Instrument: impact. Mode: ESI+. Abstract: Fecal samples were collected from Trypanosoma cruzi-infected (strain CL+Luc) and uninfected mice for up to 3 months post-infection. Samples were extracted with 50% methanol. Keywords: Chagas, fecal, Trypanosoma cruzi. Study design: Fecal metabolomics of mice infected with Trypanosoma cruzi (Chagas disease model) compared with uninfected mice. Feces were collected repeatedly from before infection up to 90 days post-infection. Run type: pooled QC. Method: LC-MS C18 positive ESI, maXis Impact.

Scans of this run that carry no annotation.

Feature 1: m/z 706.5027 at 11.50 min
> 25 %:
117.095,186.129,380.249,389.252,409.268,438.293,438.792,447.294,467.312,496.333,496.833,505.334,525.351,525.852,554.374,563.378,621.418,679.460

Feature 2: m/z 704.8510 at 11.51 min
> 25 %:
117.096,175.137,233.179,351.226,371.239,380.246,380.752,389.256,409.270,438.292,438.793,447.296,467.314,467.814,496.331,496.833,505.334,525.352,554.374,554.876,563.379,583.397,583.891,621.419,679.461,680.467,701.481,701.814,702.147

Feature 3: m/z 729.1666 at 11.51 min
> 25 %:
706.152,706.487,706.819,707.154
5–25 %:
707.490
≤ 5 %:
707.819,710.974,711.474,711.723,726.477,726.826

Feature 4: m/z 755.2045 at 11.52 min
> 25 %:
706.149,706.489,706.826,707.148,735.841
5–25 %:
117.096,132.106,438.284,540.358,569.375,706.763,707.497,711.471,711.716,735.497,736.163,736.832

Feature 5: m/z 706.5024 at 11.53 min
> 25 %:
351.227,380.249,389.253,409.268,409.770,438.291,438.791,447.294,467.310,467.814,496.333,496.833,505.335,525.352,554.376,563.379,621.419,679.462

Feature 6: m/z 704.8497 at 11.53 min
> 25 %:
117.095,157.107,157.128,175.137,186.127,351.226,380.250,389.253,409.269,409.769,438.290,438.794,447.297,467.313,467.815,496.337,496.833,505.336,525.352,525.858,554.374,563.379,621.418,679.460,701.812
5–25 %:
322.208,331.212,583.896

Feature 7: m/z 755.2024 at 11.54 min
> 25 %:
706.153,706.487,706.821
5–25 %:
117.097,172.115,216.924,226.956,380.251,438.291,467.307,496.335,497.347,540.358,569.878,707.144,707.481,711.234,735.510,735.848,736.166,737.483

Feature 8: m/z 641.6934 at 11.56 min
> 25 %:
639.393

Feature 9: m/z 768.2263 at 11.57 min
> 25 %:
115.080,226.957,322.209,389.256,405.256,409.271,417.273,417.781,438.288,447.298,467.313,475.310,504.316,504.838,511.340,518.339,525.860,533.849,620.912,706.149,706.485,706.831,707.154,720.832,721.162,721.481,737.505,764.871,765.186

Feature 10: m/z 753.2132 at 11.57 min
> 25 %:
706.150,706.489,706.823,750.522
5–25 %:
117.096,216.932,409.266,419.269,424.275,438.290,438.795,447.292,467.320,477.300,482.328,489.323,496.332,525.353,612.418,621.411,679.469,706.404,707.158,721.499,721.843,737.504,750.185,750.851,753.220

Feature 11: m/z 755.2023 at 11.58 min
> 25 %:
117.096,706.157,706.494,706.821,707.158
5–25 %:
99.086,115.080,186.128,395.254,409.271,431.287,438.295,438.789,447.295,453.300,467.318,467.814,482.320,482.816,496.332,496.833,511.329,525.349,535.349,569.377,679.455,707.497,707.836,709.481,737.489

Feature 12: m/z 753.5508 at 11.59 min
> 25 %:
706.152,706.489,706.826,707.160
5–25 %:
117.093,157.128,361.225,395.256,424.276,424.775,438.297,447.291,453.794,467.311,482.313,489.319,496.332,505.335,511.350,525.347,563.374,621.423,707.489,737.509,750.182,750.500,750.847,751.185

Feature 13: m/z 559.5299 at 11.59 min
> 25 %:
557.449

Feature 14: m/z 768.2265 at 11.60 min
> 25 %:
226.958,233.179,380.249,388.251,409.272,417.770,424.277,447.303,467.309,475.313,505.333,545.370,562.371,562.872,621.423,679.459,706.167,706.484,706.821,720.834,721.164,721.511,737.512,764.849,765.188,765.873

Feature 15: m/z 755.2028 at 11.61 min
> 25 %:
117.095,395.252,438.291,467.312,482.314,496.333,511.339,706.151,706.486,706.817,707.153
5–25 %:
99.085,186.130,244.170,361.220,366.238,409.267,424.276,447.297,453.292,453.797,460.302,505.333,525.353,540.357,554.373,598.403,621.418,679.459,707.480,737.496

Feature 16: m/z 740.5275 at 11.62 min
> 25 %:
467.311,496.336,720.830,721.159,721.497,721.827,737.501
5–25 %:
86.103,99.086,117.096,132.109,157.128,175.137,233.171,380.246,489.310,489.825,518.336,721.259,722.163,722.456,722.709,736.736

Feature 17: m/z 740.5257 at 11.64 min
> 25 %:
117.093,132.108,186.127,342.220,380.251,409.267,431.274,438.290,447.289,460.296,489.319,496.326,525.350,563.371,576.369,700.452,706.483,720.829,721.159,721.499,737.505

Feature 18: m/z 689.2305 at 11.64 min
> 25 %:
108.091,686.801,687.133,687.468
5–25 %:
505.334,678.211,685.951

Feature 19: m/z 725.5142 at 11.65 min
> 25 %:
706.150,706.483,706.816,707.150
5–25 %:
707.492,721.823,721.971,722.159,722.232,722.488
≤ 5 %:
99.084,158.964,679.455,706.265,706.390,707.819,710.479,710.973,721.504,722.725,722.986

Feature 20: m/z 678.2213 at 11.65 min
> 25 %:
504.329,674.947

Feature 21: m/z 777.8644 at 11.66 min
> 25 %:
754.848,755.179,755.517,755.851
5–25 %:
706.136,706.482,706.820,725.827,756.183
≤ 5 %:
707.151,720.822,756.510,758.502,774.523,775.196

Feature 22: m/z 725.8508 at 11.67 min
> 25 %:
706.151,706.487,706.821
5–25 %:
707.157,707.495,722.174,722.229,722.486
≤ 5 %:
226.954,409.267,467.313,496.331,525.350,553.866,554.871,555.378,679.460,688.990,689.219,706.374,706.647,707.824,711.479,711.740,722.735

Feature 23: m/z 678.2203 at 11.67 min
> 25 %:
675.190

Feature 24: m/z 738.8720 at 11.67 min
> 25 %:
117.095,157.124,226.955,313.206,342.220,373.243,375.233,389.248,409.274,409.772,431.283,438.288,460.305,467.312,489.321,489.833,491.327,496.837,518.346,518.849,525.854,665.450,679.467,706.820,720.809,721.162,723.481,735.507,735.839,736.167,736.506,736.744,736.998

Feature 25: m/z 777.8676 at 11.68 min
> 25 %:
754.850,755.181,755.517,755.853
5–25 %:
706.161,706.488,706.829,725.499,725.824,756.188,774.848
≤ 5 %:
707.148,755.087,755.453,756.854

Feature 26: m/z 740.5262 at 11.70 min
> 25 %:
157.124,380.251,402.259,409.271,431.285,433.279,438.294,460.303,467.312,496.335,525.353,563.376,607.413,665.442,720.822,736.745,736.992,737.249,737.501,738.512

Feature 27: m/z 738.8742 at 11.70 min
> 25 %:
117.094,157.128,175.138,233.179,313.203,373.245,402.259,409.267,409.771,431.284,433.278,438.296,447.287,460.299,489.324,491.329,496.331,518.349,518.847,547.365,547.873,634.432,679.455,723.470,735.497,735.834,736.498,736.747,736.990,737.239

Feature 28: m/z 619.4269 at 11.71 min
> 25 %:
540.006,617.416

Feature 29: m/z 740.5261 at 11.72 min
> 25 %:
117.095,157.127,215.151,373.235,409.270,433.278,460.301,467.302,467.810,489.320,496.333,525.352,576.376,679.463,736.990,737.233,737.499,738.513

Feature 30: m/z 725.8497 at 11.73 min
> 25 %:
380.248,438.290,467.306,496.835,505.333,525.352,679.461,706.152,706.486,706.820
5–25 %:
157.128,226.956,233.181,351.227,389.251,409.271,409.770,447.296,467.816,496.335,554.375,554.884,555.381,563.385,621.415,707.155,722.225,723.452

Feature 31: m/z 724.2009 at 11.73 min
> 25 %:
313.199,389.249,409.273,438.288,438.799,447.289,467.313,505.340,525.348,554.368,563.383,621.415,679.470,706.151,706.490,706.828,720.824,721.167,721.491,721.828,722.491
5–25 %:
117.095,186.129,409.770,410.273,467.805,496.326,497.331,525.853,564.383,583.386,622.434,710.977,720.199,721.985,722.251

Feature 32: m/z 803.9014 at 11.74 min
> 25 %:
438.287,468.316,496.324,555.358,706.164,740.182,740.510,740.844,754.860,755.187,755.520
5–25 %:
226.956

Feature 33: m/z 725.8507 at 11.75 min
> 25 %:
117.096,157.106,233.178,371.242,380.248,389.251,409.269,438.287,438.792,447.295,467.310,496.333,505.330,525.353,525.851,621.417,679.455,706.154,706.483,706.819,707.160
5–25 %:
175.138,409.769,467.814,496.829,553.361,554.377,563.374,612.414

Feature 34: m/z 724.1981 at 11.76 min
> 25 %:
117.095,331.212,351.225,380.249,389.250,409.270,438.286,438.791,447.293,448.293,467.313,467.811,496.333,496.832,505.336,525.359,526.353,554.371,563.379,612.417,621.421,679.459,706.152,706.487,720.827,721.159,721.484

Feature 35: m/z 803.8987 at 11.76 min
> 25 %:
117.098,226.956,439.283,725.823,726.159,740.189,740.843,754.847,755.177

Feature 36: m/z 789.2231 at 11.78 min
> 25 %:
186.125,620.419,725.493,726.168,740.179,740.507,740.839,741.166
5–25 %:
400.761

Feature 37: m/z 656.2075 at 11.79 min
> 25 %:
90.982,158.969,226.954,526.331,652.432,652.934

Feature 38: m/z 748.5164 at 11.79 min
> 25 %:
725.498,725.832,726.165,726.507
5–25 %:
726.835
≤ 5 %:
706.142,727.171,745.499,746.162,746.503

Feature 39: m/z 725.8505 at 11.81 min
> 25 %:
157.126,175.136,371.241,380.249,389.252,409.271,409.770,438.289,438.789,447.293,467.310,467.812,496.330,496.831,505.336,525.354,525.853,554.380,563.375,621.423,679.461

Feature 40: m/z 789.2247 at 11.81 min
> 25 %:
725.505,725.823,726.155,740.169,740.507,740.844
5–25 %:
741.186
